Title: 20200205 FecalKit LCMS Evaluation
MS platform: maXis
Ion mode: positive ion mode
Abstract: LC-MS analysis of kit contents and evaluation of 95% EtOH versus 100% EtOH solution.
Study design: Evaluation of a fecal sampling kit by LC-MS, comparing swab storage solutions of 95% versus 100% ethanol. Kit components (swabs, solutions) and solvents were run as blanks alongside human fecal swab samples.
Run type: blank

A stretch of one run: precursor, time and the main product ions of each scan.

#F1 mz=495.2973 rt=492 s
495.297:100 493.298:12 493.236:6 480.967:6 478.823:6 413.157:7 379.279:9 377.212:6 311.170:8 309.083:6 299.086:7 265.150:6 253.091:8 233.780:7 181.067:8 179.051:8 155.088:8 140.881:7 138.884:7 137.108:6 123.054:6 119.064:6

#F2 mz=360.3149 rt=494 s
360.315:100 343.111:5 323.227:3 303.154:3 290.880:4 287.184:3 275.152:4 269.059:5 251.033:2 245.099:4 243.829:7 243.025:5 242.839:5 241.092:4 233.955:6 222.098:4 184.872:3 177.107:5 176.042:5 141.036:4 122.072:4 80.918:10

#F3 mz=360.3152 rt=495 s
360.317:100 324.787:5 305.132:5 302.095:3 297.105:6 288.117:5 256.118:5 247.113:6 241.030:4 226.931:4 224.070:5 195.105:5 184.869:4 183.066:5 153.088:6 148.062:5 141.941:3 123.018:4 98.979:5

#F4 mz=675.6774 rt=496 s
613.586:4 340.355:3 339.338:20 339.174:3 338.383:3 338.333:100 338.114:4 322.310:4 321.307:11 321.155:3 303.305:4 252.234:3 240.216:4 195.155:3 184.868:5 184.151:3 178.115:3 158.943:3 142.095:3 137.107:3 120.962:3 109.074:6

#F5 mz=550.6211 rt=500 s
550.629:100 548.248:5 505.398:5 497.223:5 485.474:5 394.187:4 384.124:6 381.181:7 378.271:5 354.884:5 340.840:4 333.688:4 299.328:4 298.339:16 284.824:4 234.176:5 233.062:5 199.097:7 176.977:5 123.020:4 113.072:4 80.917:4

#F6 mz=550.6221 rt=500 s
550.624:100 548.619:4 513.064:6 489.397:5 437.264:5 421.866:5 415.176:5 393.249:6 384.725:5 298.334:9 271.106:6 263.108:4 254.102:4 242.835:5 221.088:5 191.053:5 182.871:4 181.067:10 163.086:5 138.985:5 99.056:7 80.917:4

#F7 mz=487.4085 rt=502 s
487.403:100 485.388:13 485.260:24 485.227:23 485.111:15 450.839:16 404.760:13 397.211:10 388.936:10 357.138:13 343.218:12 304.191:12 271.233:11 270.233:10 255.115:12 184.873:21 167.127:9 161.044:10 133.018:14 122.048:12 118.058:14 80.920:11

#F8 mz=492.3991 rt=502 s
492.398:100 443.985:6 435.311:7 407.129:8 391.111:6 365.005:6 324.960:5 295.138:8 271.234:26 270.229:79 255.111:7 237.096:5 228.210:8 216.123:6 209.105:5 171.072:5 158.946:5 137.071:5 123.058:6 123.015:6 97.035:7 80.917:19

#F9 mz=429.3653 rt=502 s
429.366:100 427.270:8 427.201:19 412.364:16 411.357:14 346.807:11 325.058:8 298.983:11 221.209:11 199.004:8 161.078:8 158.081:8 157.957:9 137.039:9 132.064:8 130.985:9 125.107:8 124.064:12 121.076:10 111.090:7 111.018:9 109.074:8

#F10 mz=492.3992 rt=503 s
492.399:86 489.440:3 361.324:3 355.149:3 325.828:3 324.137:3 296.342:4 295.140:3 272.797:3 271.226:13 270.297:3 270.230:100 241.179:3 226.199:7 225.983:4 187.094:2 185.880:3 158.942:3 123.056:3 115.051:3 96.895:3 80.916:4

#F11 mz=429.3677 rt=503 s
429.367:100 427.301:13 427.233:10 343.146:7 319.299:9 314.008:9 293.268:8 267.121:7 264.937:7 221.100:7 215.121:9 197.058:7 196.994:7 184.872:10 173.113:13 172.100:7 163.089:7 137.034:7 135.094:15 129.044:10 119.063:7 118.947:8

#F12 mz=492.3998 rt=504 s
492.399:84 489.392:2 474.829:1 428.856:1 418.294:1 316.958:1 277.163:1 273.229:1 272.235:3 271.232:13 270.230:100 226.262:1 226.204:5 177.093:2 175.008:1 124.063:1 123.018:2

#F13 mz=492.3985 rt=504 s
492.400:100 490.281:1 451.346:1 272.242:1 271.232:12 270.229:88 270.193:1 227.206:1 226.201:5 219.079:1 137.034:1 132.963:1

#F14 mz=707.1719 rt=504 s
707.170:100 662.875:5 637.429:3 632.072:3 544.452:4 537.314:3 529.252:5 492.392:4 393.148:5 389.294:4 385.204:4 381.175:6 355.058:4 351.158:4 325.071:4 299.062:4 285.819:4 283.108:3 261.029:4 190.925:4 137.035:4 133.076:4

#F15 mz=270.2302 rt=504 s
270.232:100 268.263:4 226.201:15 223.160:5 212.087:7 207.157:7 182.065:6 181.066:11 164.854:5 162.882:5 109.076:7 99.053:6 97.035:8 95.059:5

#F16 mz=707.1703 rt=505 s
707.172:100 705.535:2 648.386:1 447.111:3 445.112:1 394.718:1 375.166:1 373.100:1 372.100:3 356.054:1 355.065:1 316.073:1 311.131:1 297.071:1 283.043:1 281.037:1 228.111:1 223.047:1 207.018:2 197.067:1 173.089:1 123.027:1

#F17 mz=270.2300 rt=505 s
270.231:100 268.167:13 254.232:8 251.157:9 251.124:9 243.121:7 226.200:8 225.000:11 172.102:9 169.961:9 142.067:9 141.100:11 120.857:4 117.047:9 116.033:12 111.091:9 109.037:8 107.033:6 97.075:7 97.036:13

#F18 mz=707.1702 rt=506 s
707.170:100 593.337:1 543.484:1 448.100:1 447.099:1 431.081:1 374.093:1 373.087:2 372.090:1 371.097:3 361.021:1 355.071:1 346.781:1 339.137:1 300.050:1 299.043:1 268.984:1 223.044:2 207.013:1 190.982:1 184.869:1 123.015:1

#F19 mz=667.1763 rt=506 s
447.122:21 431.083:51 430.085:100 429.080:91 421.163:21 418.993:27 360.024:25 359.018:73 356.061:26 355.060:90 343.011:34 342.014:22 341.008:27 301.049:26 284.999:30 281.038:29 267.985:21 266.987:27 221.071:20 207.014:25 184.870:25 147.041:23

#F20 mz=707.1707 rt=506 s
707.169:100 705.495:1 542.973:1 447.115:2 446.112:1 431.092:1 381.187:1 373.089:2 372.098:1 355.060:3 348.950:1 339.293:1 298.088:1 281.039:2 266.983:2 265.207:1 243.055:1 223.874:1 223.047:1 208.014:1 118.057:1 97.039:1

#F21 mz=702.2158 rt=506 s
447.117:18 446.130:30 445.115:33 431.077:22 429.085:38 373.101:28 372.094:28 371.091:100 356.073:25 355.062:54 300.046:18 299.053:37 298.076:24 284.994:35 281.046:32 266.986:26 248.974:17 225.029:24 224.056:16 223.046:47 207.014:37 184.870:18

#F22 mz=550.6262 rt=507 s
550.627:100 548.486:3 547.384:4 535.367:3 533.837:3 487.412:4 426.897:4 409.142:3 385.109:4 358.136:3 352.794:5 319.362:4 299.097:3 298.338:11 262.174:4 255.101:3 140.045:6 123.021:5 99.052:3 95.059:3 83.022:4 81.040:4

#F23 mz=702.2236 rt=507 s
699.704:24 699.420:21 645.167:22 589.339:25 587.534:18 530.206:29 446.112:19 431.086:18 429.088:25 394.889:25 372.098:32 371.102:100 356.066:42 355.058:60 300.796:21 281.035:55 268.980:21 266.988:28 217.066:20 184.869:59 180.887:27 167.036:19

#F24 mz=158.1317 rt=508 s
158.134:100 135.945:4 117.934:3 117.909:3 103.067:4 102.064:11 90.945:4

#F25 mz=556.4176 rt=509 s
556.420:100 512.986:12 471.247:13 360.782:13 356.305:14 355.078:11 342.760:19 311.142:12 288.102:13 284.802:12 283.251:31 235.226:17 200.993:12 199.033:15 189.039:12 178.977:12 144.999:14 142.037:12 109.073:12 90.948:21 84.998:12 80.917:13

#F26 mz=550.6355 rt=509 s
547.464:71 547.372:60 534.513:59 491.311:100 460.147:62 429.352:68 411.108:67 397.221:56 344.967:52 328.128:65 327.171:63 299.144:63 298.336:84 263.146:60 240.093:78 226.051:51 221.097:67 211.086:52 190.969:54 113.031:62 112.935:52 107.940:56

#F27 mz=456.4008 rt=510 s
456.398:100 441.464:15 416.985:13 414.274:13 397.184:13 355.188:13 338.139:12 315.167:13 295.135:15 284.250:14 271.074:15 242.836:18 235.116:12 197.061:20 184.869:30 182.876:13 174.130:22 143.103:20 142.101:27 125.070:12 123.017:20 87.032:13

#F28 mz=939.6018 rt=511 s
939.600:100 937.560:11 859.823:6 750.641:6 510.866:6 457.181:6 413.219:6 404.838:8 391.121:7 389.094:7 344.798:7 343.215:8 337.097:6 303.066:6 293.136:7 281.092:6 220.175:8 219.153:21 203.125:6 200.929:6 190.884:6 82.917:8

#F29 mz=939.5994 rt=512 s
939.605:100 937.621:6 937.567:7 668.822:5 527.299:6 506.229:5 483.238:10 395.123:4 383.051:4 345.177:5 325.156:8 306.160:5 297.157:4 294.894:4 268.116:4 259.163:5 243.052:6 191.046:5 184.961:4 184.873:6 181.064:4 178.980:9

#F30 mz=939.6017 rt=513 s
939.601:100 937.858:16 937.597:31 860.953:12 829.087:12 819.171:14 769.344:12 620.295:13 611.330:13 605.670:12 569.763:12 537.220:13 467.206:13 443.160:12 367.132:13 363.169:12 305.052:14 300.801:30 247.870:14 223.074:12 219.159:16 153.073:12

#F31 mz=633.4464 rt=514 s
633.440:100 631.511:22 594.012:10 526.203:13 447.280:10 416.247:10 389.291:10 385.183:13 372.104:15 368.918:13 344.989:12 343.161:10 329.230:15 329.147:13 317.206:14 286.125:11 211.084:13 199.955:12 197.065:23 184.869:21 123.018:10 98.892:10

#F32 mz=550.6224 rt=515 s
550.624:100 548.437:4 489.364:6 385.216:4 309.937:5 309.189:5 304.114:4 299.339:10 298.363:4 298.334:12 298.087:5 268.778:4 267.111:6 223.082:4 182.946:4 181.068:4 171.099:5 153.035:5 135.051:5 131.043:4 125.108:5 123.017:8

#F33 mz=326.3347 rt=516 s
326.334:100 324.317:5 312.056:7 284.306:6 267.147:6 266.135:6 237.100:5 217.863:7 208.085:5 179.084:6 169.065:5 167.049:6 158.943:8 137.033:11 123.015:15 121.078:5 115.049:6 107.057:6 98.891:5 97.036:5 85.070:6 76.974:6

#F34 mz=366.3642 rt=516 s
366.366:100 364.029:13 336.888:14 322.198:12 307.150:18 284.287:41 278.172:12 239.058:13 237.086:12 232.914:16 198.999:13 196.845:21 181.069:18 135.051:12 123.061:13 123.018:44 121.075:14 116.078:14 107.056:12 84.051:14 82.915:36 80.921:17

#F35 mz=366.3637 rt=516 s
366.367:100 307.192:7 296.283:7 289.026:7 285.293:10 284.282:60 261.094:7 247.153:7 238.104:6 191.009:8 184.872:8 181.061:12 171.096:8 165.031:13 153.037:7 137.030:7 124.061:7 123.014:7 102.063:7 97.035:7 88.047:7 80.917:40

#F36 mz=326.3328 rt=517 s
326.334:100 324.320:9 309.102:5 308.161:6 291.229:6 284.318:6 269.130:6 267.147:8 255.108:7 233.873:7 197.060:10 181.060:5 167.010:5 147.096:6 142.874:6 137.041:6 123.016:6 121.037:6 98.076:5 96.060:6 83.876:6 80.916:7

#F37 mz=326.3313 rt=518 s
326.331:100 324.311:4 324.140:6 308.139:3 291.177:3 267.109:2 251.113:2 249.139:3 235.118:3 197.058:10 184.871:3 183.042:3 179.040:3 178.110:3 169.039:3 151.039:4 145.049:3 137.033:6 135.090:3 123.094:3 93.043:3 90.946:3

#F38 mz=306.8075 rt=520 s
305.194:62 305.147:100 292.168:16 291.256:30 249.302:17 249.139:17 249.052:21 246.103:21 219.123:28 210.081:20 207.079:20 205.101:20 203.086:20 192.023:25 159.044:16 140.884:26 138.883:42 125.037:18 119.023:20 107.941:39 93.039:22 80.917:51

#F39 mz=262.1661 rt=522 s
226.021:71 205.030:100 184.868:71 169.969:82

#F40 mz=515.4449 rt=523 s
515.438:100 513.422:13 513.269:26 476.998:14 459.785:14 371.198:11 367.237:11 360.163:12 353.795:11 346.097:14 345.226:11 342.769:11 314.117:12 311.081:11 305.086:12 283.826:12 259.136:11 255.162:11 243.116:11 219.119:16 181.068:13 141.047:16

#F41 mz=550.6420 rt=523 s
547.439:21 517.316:16 508.263:19 387.028:17 353.810:17 345.161:29 336.246:19 305.191:19 299.346:16 298.336:100 295.136:15 286.296:18 253.092:15 233.057:18 197.071:28 179.079:18 151.051:16 123.056:27 123.016:27 121.079:19 109.072:18 107.942:21

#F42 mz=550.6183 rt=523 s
550.625:100 547.432:2 536.507:2 507.407:2 493.724:2 475.997:2 385.181:2 383.163:2 319.182:2 316.184:3 312.966:2 298.333:13 277.268:2 252.115:2 226.933:2 225.090:2 160.068:2 153.024:2 131.006:2 116.069:2 115.049:2 95.059:4

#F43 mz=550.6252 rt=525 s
550.624:100 547.373:2 547.328:3 533.449:3 489.404:3 482.863:2 461.242:2 392.835:2 381.115:2 352.139:2 322.070:3 298.337:13 271.108:2 267.104:5 191.903:2 191.121:3 175.094:2 174.003:3 151.010:2 145.077:3 138.109:2 116.968:3

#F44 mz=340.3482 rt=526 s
340.348:38 338.333:100 322.309:15 321.307:22 304.297:4 303.293:6 254.237:3 184.152:6 150.116:3 142.099:4 135.093:5 125.073:4 121.074:6 111.091:3 109.074:3 100.048:4 97.074:12 97.036:6 95.058:4 85.071:4 83.054:8 81.039:8

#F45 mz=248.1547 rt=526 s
248.155:3 219.098:1 206.128:4 189.095:3 165.093:9 148.065:8 125.066:11 124.062:100 83.029:1 80.918:2

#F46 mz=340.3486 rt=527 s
340.348:86 338.333:100 322.308:11 321.305:16 303.295:11 282.271:4 212.184:4 198.167:4 163.127:3 156.120:5 149.111:4 135.094:7 128.086:3 121.074:4 111.089:5 109.076:4 100.048:6 97.074:16 95.056:10 85.070:3 83.055:9 81.040:6

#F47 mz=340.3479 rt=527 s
340.348:100 338.333:53 322.308:5 321.304:11 304.299:2 303.297:6 282.261:2 212.182:2 163.129:2 156.117:2 149.112:2 135.093:3 123.092:2 114.065:2 111.091:5 110.077:2 109.074:2 97.074:5 95.058:4 86.031:2 83.055:8 81.039:2

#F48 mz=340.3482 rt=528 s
340.348:100 338.332:49 322.311:3 321.304:7 304.297:2 303.292:4 226.204:3 184.153:4 170.134:2 153.110:2 149.110:3 139.084:2 135.094:2 125.108:2 121.077:2 111.089:2 111.054:2 109.076:3 97.073:4 95.058:2 83.055:3 80.917:2

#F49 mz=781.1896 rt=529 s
781.189:100 779.389:7 778.593:10 745.169:7 653.459:8 595.303:8 493.805:7 443.163:7 383.135:7 360.022:7 359.029:13 357.020:7 353.202:9 351.186:8 343.167:10 281.198:7 281.031:7 267.146:7 254.809:9 184.873:12 181.069:7 176.967:7

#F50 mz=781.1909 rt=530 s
781.191:100 778.619:4 641.336:3 540.757:4 465.270:3 456.219:3 410.820:3 405.180:3 372.100:3 335.215:3 329.150:5 299.049:4 298.065:5 297.946:3 290.911:3 285.801:3 285.018:3 284.801:3 281.042:4 242.976:4 184.870:3 97.039:4

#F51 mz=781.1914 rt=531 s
781.191:100 779.517:1 778.248:3 446.106:2 445.114:2 431.096:2 373.099:1 372.095:2 371.098:4 357.055:3 356.061:2 355.057:2 343.007:1 342.759:1 284.031:2 281.039:2 268.988:2 266.990:1 225.053:1 225.026:1 224.048:2 223.045:1

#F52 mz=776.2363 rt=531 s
773.536:31 503.104:33 445.123:45 431.087:27 429.083:26 393.219:27 373.096:29 372.092:32 371.098:100 356.065:64 355.060:96 342.009:32 341.007:45 323.137:32 299.050:37 284.996:63 281.036:85 266.984:87 223.048:30 207.015:35 179.088:26 179.049:26

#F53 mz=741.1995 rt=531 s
505.101:15 504.110:29 503.099:66 432.084:16 429.083:59 416.032:15 356.065:17 355.060:20 342.010:14 341.010:35 326.960:17 301.045:19 300.052:31 299.049:100 295.098:14 282.042:15 281.040:54 225.026:15 221.066:24 205.030:18 149.020:21 147.041:62

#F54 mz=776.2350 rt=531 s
504.084:16 503.106:20 447.114:15 446.116:32 445.125:42 429.078:13 373.102:20 372.093:36 371.095:100 369.174:14 357.054:12 356.059:28 355.062:81 341.009:26 300.052:16 299.049:20 297.071:14 281.037:22 266.990:16 265.001:12 223.046:50 147.043:12

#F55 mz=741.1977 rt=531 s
504.110:31 503.101:58 430.077:32 429.082:94 415.029:20 360.016:21 355.062:41 342.009:22 341.013:20 326.963:21 324.978:17 301.064:22 300.061:18 299.050:100 282.038:19 281.039:97 225.025:61 221.068:29 207.017:21 167.034:18 149.024:33 147.042:28

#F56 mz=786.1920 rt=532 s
786.193:7 784.190:66 783.648:4 783.189:100 782.192:50 628.433:2 617.343:2 616.331:2 530.663:2 441.204:2 411.913:2 393.178:2 390.909:3 383.177:2 362.110:2 358.060:3 323.804:2 264.088:3 234.066:2 209.060:3 208.831:2 183.084:3

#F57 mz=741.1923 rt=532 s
681.425:19 505.097:48 504.107:45 503.108:100 430.086:19 429.081:64 416.037:19 415.024:24 361.014:19 359.013:48 356.068:20 355.069:22 341.005:32 301.065:24 300.046:48 299.050:97 282.038:35 281.039:97 240.084:26 221.071:49 207.007:20 147.042:38

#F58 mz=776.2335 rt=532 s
742.184:18 705.046:18 490.437:19 455.209:23 445.116:67 430.090:34 373.082:36 372.108:44 371.096:100 359.017:21 356.070:50 355.055:75 342.013:26 324.976:24 299.052:73 281.036:34 266.986:27 249.139:17 223.046:18 207.016:40 185.866:18 167.036:23

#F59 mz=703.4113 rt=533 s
703.411:100 701.401:9 701.324:15 672.378:27 671.382:37 664.978:10 645.377:13 574.246:9 535.165:8 445.142:8 431.078:8 419.270:9 342.972:8 330.922:8 321.346:10 315.242:9 305.804:9 297.073:8 280.919:9 267.118:11 179.055:8 123.015:14

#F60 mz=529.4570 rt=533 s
529.458:100 527.450:13 486.982:13 405.094:12 355.199:13 337.153:17 323.156:13 305.892:11 272.104:13 261.018:11 235.148:12 198.846:13 191.880:10 191.012:14 190.885:32 173.001:13 166.040:11 162.885:12 139.050:12 123.015:24 85.036:10 83.020:12
